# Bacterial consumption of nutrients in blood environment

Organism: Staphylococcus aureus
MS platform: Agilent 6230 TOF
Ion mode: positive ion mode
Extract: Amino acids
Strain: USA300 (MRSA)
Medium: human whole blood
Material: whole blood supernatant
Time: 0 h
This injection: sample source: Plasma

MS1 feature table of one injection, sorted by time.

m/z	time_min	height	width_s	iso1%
252.982	12.41	1.3e4	13	-
158.078	12.41	9.1e3	14	-
301.121	12.41	7.7e3	10	-
221.561	12.42	4.3e4	31	-
163.519	12.42	3.4e4	30	-
204.545	12.42	3.0e4	32	-
130.004	12.42	1.9e4	33	-
71.511	12.42	1.5e4	55	-
333.025	12.42	1.5e4	21	-
182.119	12.42	1.0e4	8	-
203.060	12.44	3.8e4	52	-
134.058	12.44	2.8e4	45	-
263.088	12.44	2.6e4	52	-
175.523	12.44	2.2e4	30	-
159.101	12.44	1.3e4	16	-
302.131	12.44	1.2e4	49	-
362.682	12.44	1.2e4	6	-
257.521	12.44	1.2e4	21	-
266.030	12.44	1.0e4	20	-
142.067	12.44	9.9e3	13	-
266.171	12.44	8.5e3	14	-
92.993	12.44	8.1e3	53	-
272.964	12.46	4.7e4	30	-
142.564	12.46	4.0e4	44	-
116.057	12.46	2.9e4	35	-
283.103	12.46	2.2e4	251	-
214.921	12.46	2.2e4	30	-
389.047	12.46	2.2e4	31	-
137.068	12.46	2.1e4	41	-
138.584	12.46	2.1e4	19	-
288.117	12.46	1.9e4	34	-
372.032	12.46	1.8e4	32	-
272.087	12.46	1.8e4	52	-
188.115	12.46	1.6e4	11	-
196.037	12.46	1.5e4	24	-
249.101	12.46	1.4e4	17	-
114.015	12.46	1.3e4	25	-
163.582	12.46	1.2e4	24	-
273.112	12.46	1.2e4	24	-
257.031	12.46	1.2e4	14	-
286.541	12.46	1.2e4	27	-
319.148	12.46	1.0e4	35	-
221.119	12.46	9.9e3	5	-
355.018	12.46	9.5e3	18	-
360.033	12.46	9.4e3	28	-
269.525	12.46	9.1e3	15	-
377.052	12.46	8.7e3	15	-
109.531	12.46	8.5e3	7	-
598.336	12.46	8.4e3	5	-
255.949	12.46	8.0e3	25	-
461.291	12.46	7.8e3	5	-
307.658	12.47	4.6e4	8	36
217.045	12.47	3.2e4	53	-
300.116	12.47	2.9e4	39	-
134.496	12.47	2.2e4	29	-
271.104	12.47	1.9e4	35	-
56.975	12.47	1.7e4	91	-
147.005	12.47	1.6e4	31	-
113.982	12.47	1.3e4	31	-
266.083	12.47	1.2e4	30	-
296.977	12.47	1.2e4	25	-
93.505	12.47	1.1e4	7	-
249.014	12.47	1.1e4	9	-
190.987	12.47	8.4e3	5	-
253.132	12.49	4.3e4	17	-
213.568	12.49	1.8e4	32	-
215.093	12.49	1.8e4	11	-
303.032	12.49	1.5e4	24	-
278.033	12.49	1.5e4	40	-
176.549	12.49	1.4e4	12	-
113.042	12.49	1.1e4	20	-
186.987	12.49	8.4e3	7	-
444.984	12.49	7.8e3	20	-
199.115	12.51	2.8e4	4	-
205.051	12.51	2.6e4	21	-
256.986	12.51	2.4e4	20	-
211.078	12.51	1.9e4	9	-
241.039	12.51	1.8e4	17	-
373.067	12.51	1.3e4	32	-
356.055	12.51	1.0e4	29	-
281.001	12.51	8.9e3	26	-
149.074	12.52	3.7e4	38	-
317.037	12.52	2.2e4	32	-
262.110	12.52	1.7e4	5	-
124.584	12.52	1.7e4	16	-
282.040	12.52	1.1e4	15	-
135.068	12.52	9.5e3	14	-
375.076	12.52	8.5e3	9	-
248.162	12.54	2.3e4	12	-
234.143	12.54	1.4e4	11	-
128.951	12.54	8.0e3	35	-
204.131	12.56	2.7e4	8	-
144.107	12.56	1.9e4	16	-
355.022	12.56	9.2e3	7	-
240.151	12.56	8.4e3	7	-
360.692	12.57	2.5e4	14	-
218.153	12.57	2.2e4	16	-
568.843	12.57	2.1e4	14	59
392.218	12.57	2.0e4	14	74
130.083	12.57	1.9e4	34	-
109.577	12.57	1.5e4	13	-
210.089	12.57	1.4e4	8	-
228.665	12.57	9.2e3	13	-
317.687	12.57	8.3e3	10	-
207.988	12.57	7.9e3	7	-
200.039	12.59	1.6e4	16	-
323.671	12.59	1.1e4	12	-
249.008	12.59	1.0e4	10	-
113.046	12.59	9.7e3	14	-
338.216	12.59	8.3e3	12	-
587.816	12.59	7.9e3	4	-
151.071	12.61	3.1e4	14	-
344.211	12.61	2.6e4	7	-
196.041	12.61	1.1e4	4	-
339.208	12.61	1.1e4	33	-
324.189	12.61	1.0e4	11	-
163.579	12.61	1.0e4	12	-
241.204	12.61	8.1e3	5	-
310.191	12.62	1.6e4	9	-
598.335	12.62	1.2e4	5	-
223.097	12.62	7.7e3	7	-
61.030	12.64	4.2e4	25	-
207.642	12.64	8.2e3	10	-
272.175	12.64	8.0e3	9	-
401.731	12.66	1.2e4	10	-
69.983	12.66	1.1e4	100	-
361.194	12.66	1.1e4	11	-
446.248	12.67	2.2e4	13	-
193.626	12.69	3.6e4	11	-
573.318	12.69	1.4e4	6	-
386.244	12.69	9.8e3	8	-
311.169	12.69	8.3e3	9	-
276.083	12.69	8.0e3	10	-
243.663	12.71	3.0e4	11	-
471.296	12.71	2.8e4	11	32
158.106	12.72	4.7e4	11	-
315.204	12.72	2.4e4	11	-
215.100	12.72	1.5e4	6	-
178.619	12.72	1.4e4	10	-
340.186	12.74	3.3e4	10	46
390.757	12.74	1.9e4	12	-
391.263	12.74	1.2e4	11	-
216.079	12.74	1.0e4	6	-
89.105	12.76	4.7e4	10	-
186.618	12.76	1.3e4	9	-
679.356	12.76	1.2e4	10	-
328.698	12.76	7.9e3	7	-
525.343	12.77	3.7e4	11	27
283.690	12.77	1.5e4	11	-
292.198	12.77	9.1e3	8	-
341.221	12.79	1.6e4	10	-
382.691	12.79	1.4e4	10	-
316.688	12.79	1.1e4	7	-
228.157	12.81	2.0e4	10	-
454.305	12.81	1.2e4	10	-
235.973	12.81	1.0e4	7	-
144.115	12.81	8.3e3	12	-
171.187	12.82	2.7e4	14	-
462.237	12.82	1.5e4	8	-
133.584	12.84	4.8e4	8	-
369.067	12.84	3.5e4	32	-
134.083	12.84	1.9e4	4	-
310.046	12.84	1.2e4	7	-
526.822	12.84	9.8e3	19	80
267.127	12.86	4.0e4	7	-
182.069	12.86	2.3e4	11	-
208.181	12.86	1.1e4	6	-
285.028	12.86	1.1e4	11	-
254.100	12.86	1.0e4	7	-
178.056	12.86	8.4e3	7	-
353.051	12.86	8.3e3	19	-
113.107	12.87	1.9e4	33	-
189.167	12.89	3.9e4	5	-
335.035	12.89	3.0e4	41	-
223.072	12.89	2.7e4	21	-
210.094	12.89	2.4e4	17	-
333.035	12.89	2.0e4	31	-
248.092	12.89	1.9e4	48	-
236.094	12.89	1.8e4	18	-
276.997	12.89	1.6e4	36	-
293.044	12.89	1.4e4	45	-
58.065	12.89	1.4e4	18	-
233.971	12.89	1.1e4	29	-
340.049	12.89	1.1e4	26	-
283.032	12.89	9.8e3	17	-
224.105	12.89	9.7e3	8	-
326.048	12.89	9.3e3	21	-
245.118	12.91	4.8e4	11	-
231.110	12.91	4.7e4	10	-
352.051	12.91	4.7e4	33	-
387.005	12.91	2.4e4	49	-
350.054	12.91	2.4e4	32	-
104.106	12.91	2.0e4	139	-
129.027	12.91	1.8e4	11	-
367.069	12.91	1.8e4	32	-
274.997	12.91	1.5e4	35	-
132.098	12.91	1.5e4	9	-
262.104	12.91	1.4e4	18	-
470.278	12.91	1.4e4	19	52
147.019	12.91	1.3e4	24	-
310.052	12.91	1.3e4	17	-
219.060	12.91	1.1e4	76	-
113.045	12.91	9.9e3	12	-
104.056	12.91	8.6e3	17	-
359.013	12.91	8.1e3	39	-
193.077	12.92	2.1e4	9	-
205.056	12.92	1.9e4	16	-
166.093	12.92	1.8e4	41	-
233.094	12.92	1.5e4	14	-
112.552	12.92	1.5e4	20	-
216.069	12.92	1.4e4	8	-
310.204	12.92	1.4e4	20	-
170.067	12.92	1.3e4	20	-
200.033	12.92	1.3e4	24	-
295.041	12.92	1.3e4	27	-
293.177	12.92	1.2e4	16	-
249.097	12.92	1.1e4	19	-
185.595	12.92	1.0e4	5	-
224.020	12.92	9.5e3	10	-
158.157	12.92	8.8e3	11	-
158.075	12.92	8.8e3	11	-
307.036	12.92	8.7e3	31	-
389.031	12.92	8.6e3	13	-
357.060	12.92	8.3e3	30	-
280.178	12.92	7.9e3	6	-
343.061	12.92	7.9e3	12	-
229.121	12.94	2.8e4	180	-
328.965	12.94	2.8e4	42	-
317.128	12.94	2.4e4	13	-
196.080	12.94	1.4e4	10	-
126.099	12.94	1.3e4	12	-
312.027	12.94	1.2e4	26	-
189.058	12.94	1.2e4	30	-
305.118	12.94	1.0e4	8	-
285.033	12.94	9.3e3	5	-
179.540	12.94	9.3e3	6	-
182.992	12.94	9.2e3	9	-
140.954	12.94	9.1e3	7	-
151.068	12.96	3.6e4	20	-
144.061	12.96	2.6e4	48	-
137.062	12.96	2.4e4	17	-
246.068	12.96	2.0e4	18	-
235.082	12.96	1.8e4	49	-
246.127	12.96	1.5e4	16	-
216.051	12.96	1.4e4	10	-
302.966	12.96	1.4e4	57	-
130.540	12.96	1.0e4	5	-
181.983	12.96	9.5e3	4	-
318.168	12.96	9.1e3	10	-
318.021	12.96	9.0e3	29	-
134.063	12.97	2.7e4	12	-
116.527	12.97	2.6e4	8	-
369.990	12.97	1.9e4	45	-
222.099	12.97	1.2e4	8	-
198.110	12.97	1.1e4	8	-
268.124	12.97	9.9e3	12	-
224.101	12.97	9.1e3	11	-
175.023	12.99	3.1e4	36	-
591.298	12.99	1.3e4	7	66
224.015	12.99	8.3e3	5	-
313.007	12.99	8.0e3	15	-
172.084	12.99	7.8e3	7	-
284.176	13.01	3.1e4	9	-
211.092	13.01	2.6e4	22	-
237.092	13.01	1.8e4	17	-
454.876	13.01	1.6e4	8	67
270.110	13.01	1.1e4	36	-
133.561	13.01	9.5e3	18	-
249.150	13.01	8.1e3	5	-
456.887	13.01	7.7e3	6	-
285.173	13.01	7.7e3	5	-
402.220	13.02	2.4e4	7	31
268.486	13.02	1.6e4	7	-
230.185	13.02	1.3e4	8	-
112.550	13.02	1.2e4	6	-
158.160	13.02	1.1e4	15	-
190.161	13.02	7.7e3	4	-
221.066	13.04	3.4e4	62	-
166.097	13.04	1.9e4	7	-
662.826	13.04	1.8e4	10	68
200.178	13.06	3.4e4	12	-
331.203	13.06	2.1e4	8	-
223.125	13.06	1.9e4	22	-
186.795	13.06	1.7e4	9	-
257.132	13.06	1.4e4	17	-
206.623	13.06	1.4e4	6	-
224.107	13.06	9.1e3	14	-
138.104	13.07	3.5e4	6	-
316.198	13.07	2.9e4	9	34
178.122	13.07	2.5e4	6	-
266.663	13.07	1.9e4	8	-
141.033	13.07	1.9e4	24	-
238.153	13.07	1.7e4	5	-
170.074	13.07	8.9e3	12	-
192.467	13.07	8.0e3	5	-
173.116	13.09	3.5e4	7	-
218.794	13.09	2.5e4	9	62
152.106	13.09	2.4e4	5	-
436.723	13.09	2.3e4	9	54
232.470	13.09	1.7e4	8	39
305.149	13.09	1.3e4	5	-
268.130	13.09	1.3e4	6	-
206.140	13.09	1.1e4	6	-
173.454	13.09	8.9e3	6	-
199.135	13.11	2.9e4	9	-
182.071	13.11	2.4e4	44	-
229.201	13.11	9.4e3	10	-
322.191	13.12	1.8e4	96	-
292.161	13.12	1.7e4	11	-
250.108	13.12	1.4e4	135	-
222.110	13.12	1.3e4	24	-
203.106	13.12	1.0e4	16	-
303.091	13.12	9.8e3	40	-
204.045	13.12	8.2e3	21	-
399.243	13.12	8.2e3	17	-
188.198	13.12	8.1e3	5	-
381.213	13.12	7.9e3	35	-
518.253	13.14	2.2e4	10	-
127.122	13.14	2.2e4	15	-
296.819	13.14	1.6e4	9	80
189.114	13.14	1.1e4	7	-
263.173	13.14	1.0e4	11	-
307.130	13.14	8.2e3	26	-
183.084	13.16	4.4e4	183	-
308.221	13.16	1.8e4	9	-
73.586	13.16	1.4e4	9	-
321.163	13.16	1.2e4	7	-
323.044	13.17	8.8e3	40	-
327.142	13.17	8.5e3	7	-
309.141	13.17	8.5e3	9	-
249.209	13.17	8.3e3	14	-
260.129	13.19	4.1e4	6	-
254.161	13.19	9.4e3	6	-
262.101	13.19	9.0e3	5	-
103.089	13.21	4.4e4	34	-
182.116	13.21	1.9e4	37	-
252.146	13.21	9.2e3	16	-
200.640	13.22	1.6e4	9	-
311.157	13.22	1.5e4	11	-
587.280	13.22	7.8e3	25	-
156.150	13.24	3.8e4	14	-
237.105	13.24	2.1e4	12	-
251.122	13.24	1.7e4	13	-
325.158	13.24	1.1e4	10	-
188.201	13.24	9.3e3	32	-
279.122	13.24	9.0e3	11	-
357.253	13.26	2.8e4	15	-
287.246	13.26	1.7e4	13	-
196.089	13.26	1.5e4	19	-
239.184	13.26	1.4e4	10	-
76.037	13.27	1.5e4	19	-
435.211	13.27	1.0e4	9	-
358.252	13.27	8.7e3	13	-
159.150	13.29	2.4e4	13	-
235.134	13.29	1.3e4	15	-
270.120	13.29	1.2e4	5	-
232.111	13.29	8.1e3	14	-
443.224	13.31	1.2e4	14	-
249.104	13.31	1.2e4	8	-
323.047	13.31	9.6e3	17	-
132.092	13.32	2.1e4	21	-
251.120	13.32	1.9e4	11	-
271.108	13.32	1.8e4	83	-
292.254	13.32	8.0e3	15	-
127.032	13.34	3.3e4	15	-
127.068	13.34	2.6e4	19	-
195.159	13.34	2.0e4	12	-
127.118	13.34	8.6e3	20	-
305.128	13.34	7.9e3	11	-
443.736	13.34	7.8e3	6	-
210.102	13.36	2.2e4	104	-
246.067	13.36	1.6e4	71	-
246.123	13.36	9.7e3	16	-
149.578	13.36	9.2e3	24	-
249.167	13.36	8.0e3	17	-
245.236	13.37	2.3e4	11	-
159.004	13.37	9.1e3	15	-
327.131	13.37	8.9e3	5	-
169.170	13.39	1.2e4	11	-
216.053	13.39	9.9e3	6	-
280.176	13.39	7.8e3	18	-
149.155	13.41	2.6e4	8	-
265.172	13.41	1.1e4	11	-
257.131	13.42	1.1e4	132	-
506.513	13.42	8.3e3	8	-
399.245	13.42	8.1e3	7	-
337.173	13.42	8.0e3	22	-
369.249	13.44	1.5e4	15	-
112.552	13.44	1.2e4	21	-
413.227	13.44	7.9e3	32	-
421.245	13.46	1.2e4	12	-
285.101	13.46	1.2e4	8	-
431.246	13.46	8.8e3	42	-
175.026	13.47	1.7e4	67	-
211.466	13.47	1.1e4	10	-
506.765	13.47	7.8e3	8	-
425.290	13.47	7.8e3	18	-
211.114	13.49	3.1e4	7	-
127.045	13.49	3.0e4	17	-
560.985	13.49	1.9e4	17	79
